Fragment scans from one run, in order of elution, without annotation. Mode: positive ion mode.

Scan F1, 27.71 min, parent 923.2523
strong (>30%): 493.070 923.257
medium (5-30%): 477.065
weak (<5%): 315.084 494.112 671.167

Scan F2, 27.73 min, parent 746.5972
strong (>30%): 184.020
medium (5-30%): 547.389 605.678 661.238 728.515 729.539
weak (<5%): 185.114 339.248 408.391 463.266 482.374 493.103 537.352 561.634 648.539 659.488 662.229 683.428 685.813 686.555 687.605 688.557 702.181 703.472 710.600 711.512 722.054 737.911

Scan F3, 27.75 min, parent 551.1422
strong (>30%): 138.991 477.058 493.089 551.141
medium (5-30%): 120.981 148.986 184.071 299.018 304.936 315.052 333.027 373.105 437.028 511.099
weak (<5%): 121.964 198.966 224.970 242.981 286.925 315.017 333.056 359.075 367.198 383.078 415.136 429.119 473.156 495.072

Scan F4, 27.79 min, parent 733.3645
strong (>30%): 183.994 576.277
medium (5-30%): 184.962 365.314 547.422 604.383 637.404 657.486 660.467 672.943 674.946 675.805 676.524 687.741 714.735 715.569 716.508
weak (<5%): 411.155 467.463 477.505 532.417 591.556 593.027 603.494 648.395 656.098 697.265 704.753

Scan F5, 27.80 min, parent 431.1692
strong (>30%): 161.034 431.169
medium (5-30%): 98.983 179.044 208.950 225.004 243.015 311.290 319.045 375.107
weak (<5%): 147.018 147.115 149.034 159.018 163.050 210.947 215.080 225.064 255.074 279.111 281.127 311.137 312.294 318.916 320.914 357.097 413.159

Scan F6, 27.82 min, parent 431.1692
strong (>30%): 160.980 224.961 311.266 318.973 320.915 375.123
medium (5-30%): 179.072 255.121 312.360 335.217 413.213
weak (<5%): 128.999 208.963 210.971 215.128 241.151 242.924 279.104 281.172 301.073 343.096 357.171 367.148 371.331 376.232

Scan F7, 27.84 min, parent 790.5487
strong (>30%): 605.625
medium (5-30%): 184.090 360.053 368.088 505.290 508.246 591.371 619.423 642.183 649.535 703.554 705.310 731.528 734.493 743.470 747.051 758.082 772.548 773.514
weak (<5%): 411.342 502.435 574.495 603.699 606.598 664.480 677.188 687.191 730.048

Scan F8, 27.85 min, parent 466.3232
strong (>30%): 294.312 312.322
medium (5-30%): 392.287 448.312 466.322
weak (<5%): 155.008

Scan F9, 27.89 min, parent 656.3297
strong (>30%): 639.339
medium (5-30%): 571.107 600.322 638.479
weak (<5%): 270.190 311.335 312.187 351.290 457.497 466.273 468.400 495.524 531.591 536.310 537.373 540.181 571.969 574.233 596.268 598.168 601.460 612.057 621.617 624.419 626.347 629.210 637.506 639.953

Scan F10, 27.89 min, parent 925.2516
strong (>30%): 479.056 495.087 925.250
medium (5-30%): 493.089 494.093 513.098
weak (<5%): 301.020 317.051 335.061 415.138 417.102 439.026 477.058 478.061 497.068 673.124

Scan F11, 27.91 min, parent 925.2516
strong (>30%): 493.107 494.093 495.115
medium (5-30%): 479.078
weak (<5%): 317.005 439.121 477.148 478.157 496.163 672.255 673.192 846.454 847.367 907.132

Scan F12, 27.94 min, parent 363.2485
strong (>30%): 149.021
medium (5-30%): 251.044 307.106
weak (<5%): 95.084 109.100 121.099 123.078 132.873 164.920 173.076 263.791 345.251

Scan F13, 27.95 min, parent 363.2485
strong (>30%): 247.069
medium (5-30%): 148.964 265.136 345.226
weak (<5%): 303.209 307.220

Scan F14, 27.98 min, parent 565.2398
strong (>30%): 565.239
medium (5-30%): 159.078 215.140 223.048 239.043 271.202 279.110 335.172 377.086 397.054 453.116 509.177
weak (<5%): 121.099 133.085 147.115 175.013 187.109 193.038 205.038 213.160 231.075 241.059 243.171 281.127 295.105 297.121 321.024 433.148

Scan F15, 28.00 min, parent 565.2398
strong (>30%): 509.170
medium (5-30%): 271.138 279.034 335.158 453.222 547.378 548.312
weak (<5%): 159.122 215.144 222.997 241.080 243.137 320.949 371.008 377.102 452.547 505.344 507.507 510.158 546.545

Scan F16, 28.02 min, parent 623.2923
strong (>30%): 491.598 592.966 605.089
medium (5-30%): 249.075 325.195 339.414 355.008 405.290 441.357 449.349 463.357 469.185 478.079 481.425 483.240 485.442 495.434 496.197 502.940 506.824 527.371 538.179 560.195 561.517 563.284 564.818 579.069 597.659

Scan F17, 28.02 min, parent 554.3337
strong (>30%): 117.068 184.071 185.074 199.130 207.114 311.290 496.091
medium (5-30%): 91.053 104.106 129.068 186.075 480.059
weak (<5%): 105.068 121.950 122.979 133.084 140.989 157.179 208.931 221.131 241.940 242.939 247.145 271.153 301.018 434.327 495.085 514.100

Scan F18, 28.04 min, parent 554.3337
strong (>30%): 207.026 311.218 519.286
medium (5-30%): 117.055 184.056 185.073 199.046 221.075 325.151 441.272 451.299 496.202 536.303 537.363
weak (<5%): 128.970 186.044 225.096 235.056 369.309 415.171 467.175 469.095 493.368 494.180 495.289 497.121 509.681 546.130

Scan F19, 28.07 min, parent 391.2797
strong (>30%): 148.972 279.118
medium (5-30%): 113.051 167.003 251.066 261.009 373.294
weak (<5%): 125.123 195.089 223.224 265.267 271.069 278.107 280.096 283.098 285.355 330.984 333.288 335.130 347.421 355.302 363.297 374.271

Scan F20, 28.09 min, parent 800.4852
strong (>30%): 184.038 740.471 782.570
medium (5-30%): 348.760 414.444 504.337 528.265 531.131 532.806 566.416 572.579 593.567 610.378 615.381 639.357 651.164 667.314 684.710 697.663 738.442 741.649 744.498 763.326 764.407 767.240 773.568 781.695 786.446

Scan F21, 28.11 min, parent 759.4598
strong (>30%): 524.275 630.218
medium (5-30%): 184.022 217.166 219.192 468.281 685.718 686.515 742.539
weak (<5%): 184.994 203.142 280.996 282.022 429.203 430.209 469.000 503.322 504.248 525.018 574.311 605.663 628.635 630.880 699.429 700.529 701.397 728.248 741.573

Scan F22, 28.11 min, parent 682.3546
strong (>30%): 133.084 581.229 637.291
medium (5-30%): 97.100 109.100 177.111 184.071 280.922 306.370 315.224 353.188 356.912 361.168 402.362 525.031 543.820 544.691

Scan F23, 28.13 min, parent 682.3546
strong (>30%): 637.337 665.496
medium (5-30%): 621.909 624.436 626.359 638.360 650.231 664.425 673.535
weak (<5%): 184.067 309.262 339.165 426.197 452.216 483.272 518.088 520.487 542.097 554.374 556.447 581.605 588.542 597.183 603.944 610.250 623.482 647.708 663.610

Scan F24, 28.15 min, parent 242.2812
strong (>30%): 183.009 224.189 225.167
medium (5-30%): 135.948 169.155 180.201 182.019 184.097 196.124 200.126 207.215 210.205
weak (<5%): 70.094 84.051 118.099 128.104 181.151 198.133 215.022

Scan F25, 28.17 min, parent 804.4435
strong (>30%): 184.029 586.278 619.652 671.215 745.543 776.558 786.467
medium (5-30%): 185.164 339.408 408.278 584.115 616.610 621.847 626.295 649.483 659.861 663.672 664.536 681.815 717.640 718.628 719.520 747.578 748.559 760.396 769.635 787.337 789.048

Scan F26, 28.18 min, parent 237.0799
strong (>30%): 116.967 195.033
medium (5-30%): 134.977 237.080
weak (<5%): 152.987 159.013 227.922

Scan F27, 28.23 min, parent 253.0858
strong (>30%): 108.925 116.966 168.982 195.033 229.920 239.916
medium (5-30%): 95.084 109.100 121.100 123.115 126.935 132.961 137.131 138.991 150.953 193.000 196.165 211.026 211.146 235.201
weak (<5%): 105.032 135.115 140.989 150.972 197.113 211.908 217.155 235.144

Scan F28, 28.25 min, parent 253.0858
strong (>30%): 59.068 194.989 211.003 235.142
medium (5-30%): 169.091 175.003 177.058 193.056 207.177 217.219
weak (<5%): 97.109 122.997 137.105 139.117 141.177 147.135 151.068 153.158 155.077 165.192 168.023 179.074 183.095 189.150 197.193 209.183 225.204 236.195

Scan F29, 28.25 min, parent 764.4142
strong (>30%): 546.249 764.414
medium (5-30%): 219.171 285.081 328.086 736.419
weak (<5%): 184.071 185.073 216.097 241.153 242.075 300.091 327.164 518.256 749.384

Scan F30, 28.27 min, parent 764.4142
strong (>30%): 546.300
medium (5-30%): 285.060 328.093 547.315 736.484 737.452
weak (<5%): 219.107 242.075 518.382 577.604 579.510 635.557 679.126 705.635 708.330 715.479 729.311 746.229 747.463

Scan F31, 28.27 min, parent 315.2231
strong (>30%): 117.068 315.223
medium (5-30%): 91.053 187.109 274.964
weak (<5%): 120.980 135.114 138.991 139.109 147.079 161.895 187.073 199.108 212.904 213.125 227.140 230.914 247.138 255.785 257.886 269.186 271.814 284.961 297.180

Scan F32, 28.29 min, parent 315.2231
strong (>30%): 117.068 187.122 297.260 315.225
medium (5-30%): 159.109 185.041 192.998 195.169 207.142 213.136 219.224 231.161 241.217 255.197 269.239 273.306 283.287 298.166 305.742
weak (<5%): 121.044 163.034 167.130 173.010 183.141 185.961 203.204 241.841 254.255

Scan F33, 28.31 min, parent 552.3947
strong (>30%): 184.043
medium (5-30%): 185.087 493.223 535.393
weak (<5%): 199.101 311.285 335.203 359.302 430.896 432.347 465.421 468.282 469.345 477.392 479.275 490.308 491.329 495.395 498.017 509.220 511.683 517.590 518.532 536.220 545.257

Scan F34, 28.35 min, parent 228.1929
strong (>30%): 175.128 193.098 211.122
medium (5-30%): 210.141
weak (<5%): 97.136 111.129 119.078 129.160 133.064 147.159 151.075 155.131 211.811

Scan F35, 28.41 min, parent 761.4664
strong (>30%): 183.999 632.332
medium (5-30%): 185.006 219.092 469.278 524.304 525.295 526.264 576.517 631.446 688.435 743.462 744.472
weak (<5%): 220.219 282.044 468.153 470.194 491.039 575.805 630.718 676.332 687.670 698.552 701.512 702.561 703.497 705.394 713.950

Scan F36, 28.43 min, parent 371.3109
strong (>30%): 259.100 328.960 353.222
medium (5-30%): 129.021 147.006 194.954 241.067 265.266 283.252 309.245 311.036 354.077 355.028
weak (<5%): 111.014 160.923 203.061 227.029 245.171 247.215 268.300 287.046 294.998 310.251 313.048 327.124 330.112

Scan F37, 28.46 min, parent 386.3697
strong (>30%): 325.325
medium (5-30%): 297.275 310.307 324.319 354.295 386.373
weak (<5%): 177.040 212.038 253.920 308.901 311.080 327.178 327.968 346.848 349.737

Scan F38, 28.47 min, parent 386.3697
strong (>30%): 325.297 368.452
medium (5-30%): 297.306 324.384 327.135 350.285 354.330 369.398
weak (<5%): 169.068 187.177 225.116 255.035 266.898 271.072 283.333 288.102 301.120 309.274 310.287 311.335 312.353 328.242 330.249 342.204 344.278 345.197 351.232 367.764

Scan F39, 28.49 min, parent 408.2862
strong (>30%): 95.084 109.100 121.099 123.115 136.041 149.130
medium (5-30%): 93.069 97.100 105.068 107.084 111.115 119.014 135.115 137.131 147.115 148.040 161.130 163.146 177.161 189.161 191.176 203.176 205.192 217.191 273.254 408.285
weak (<5%): 119.084 133.099

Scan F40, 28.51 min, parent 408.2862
strong (>30%): 135.991 273.258 305.304 391.331
medium (5-30%): 95.110 118.965 135.181 149.191 163.151 177.140 191.180 203.250 205.164 217.156 220.225 221.233 249.141 250.159 266.202 304.267 307.232 340.330 348.192 350.360 362.349 363.344 390.198 408.292

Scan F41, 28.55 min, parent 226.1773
strong (>30%): 208.092 209.078
medium (5-30%): 173.076 191.157
weak (<5%): 111.083 147.160 149.082 152.000 163.165 166.024 167.128

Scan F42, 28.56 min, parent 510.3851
strong (>30%): 104.106 510.384
medium (5-30%): 184.071
weak (<5%): 124.998

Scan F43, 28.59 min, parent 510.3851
strong (>30%): 104.103 449.192 492.265 493.356
medium (5-30%): 167.983 184.057 369.334 398.207 411.174 422.464 450.362 451.340 452.212 453.117 454.114 464.087 467.380 475.367 494.153 501.182
weak (<5%): 170.109 309.043 351.405 421.410 424.976 425.988 430.316 433.372

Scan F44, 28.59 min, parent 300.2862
strong (>30%): 227.924 229.920 239.916 240.939 282.276
medium (5-30%): 93.900 96.896 113.080 172.169 204.041 204.970 235.779 251.145 255.225 272.300 276.965 283.264

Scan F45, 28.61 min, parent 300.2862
strong (>30%): 282.306 283.190
medium (5-30%): 193.040 258.096 265.297
weak (<5%): 123.094 127.027 129.028 153.107 156.101 159.106 171.015 182.051 196.019 200.044 212.136 235.945 240.178 240.842 241.981 243.102 256.092 256.877 271.945 284.349 285.306

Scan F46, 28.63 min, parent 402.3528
strong (>30%): 174.146 269.244 402.352
medium (5-30%): 156.136 283.259 311.290 312.293 313.297 361.957
weak (<5%): 98.095 116.105 138.126 192.155 371.951 384.343

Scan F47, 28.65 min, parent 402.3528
strong (>30%): 174.152 269.242 283.240 311.292 313.362 384.306 385.258
medium (5-30%): 156.161 312.301 342.223 343.320 344.181 366.293 367.349 374.383
weak (<5%): 110.957 156.854 221.261 236.267 257.108 285.108 290.290 297.282 316.909 346.296 357.315 370.156 372.399

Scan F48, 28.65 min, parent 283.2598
strong (>30%): 95.084 191.021 283.259
medium (5-30%): 97.064 97.100 98.103 107.084 109.100 110.103 111.079 111.115 114.090 121.100 123.115 135.115 137.130 149.130 150.134 151.146 163.147 177.162 201.017 225.016 247.238 248.242 265.153 265.192 266.253

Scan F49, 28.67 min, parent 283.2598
strong (>30%): 265.279
medium (5-30%): 171.135 185.146 199.178 247.181 266.296
weak (<5%): 97.077 108.981 133.106 137.112 149.116 151.020 157.135 163.023 168.103 177.117 184.198 197.106 204.950 207.151 213.251 223.167 225.183 233.178 238.199 248.239 253.183 267.930

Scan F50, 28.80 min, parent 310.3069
strong (>30%): 292.277 293.258
medium (5-30%): 116.098 123.003 139.125 147.003 151.154 153.151 154.998 163.989 165.199 166.071 170.190 190.197 196.204 222.075 224.222 225.166 226.239 232.176 235.030 239.174 246.981 250.122 251.193 252.159 256.259 275.207

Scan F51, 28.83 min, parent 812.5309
strong (>30%): 207.894 605.665 627.653 714.673 725.614
medium (5-30%): 184.123 454.273 645.659 653.623 692.580 716.304 724.631 752.465 753.604 779.651 784.337 794.471 795.747
weak (<5%): 394.187 449.351 482.519 528.505 530.432 727.208 768.630 774.408 776.334 796.697

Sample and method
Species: Homo sapiens
Acquired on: LTQ Orbitrap Velos
Sample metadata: strain: Calu-3; treatment: pandemic H1N1 influenza virus (Cal04); extract: MPLEx chloroform/methanol, organic phase (lipids); method: lipidomics LC-MS/MS, positive mode, C18 column, LTQ Orbitrap Velos; material: cultured lung cells, lipid extract; time: 0 h
Title: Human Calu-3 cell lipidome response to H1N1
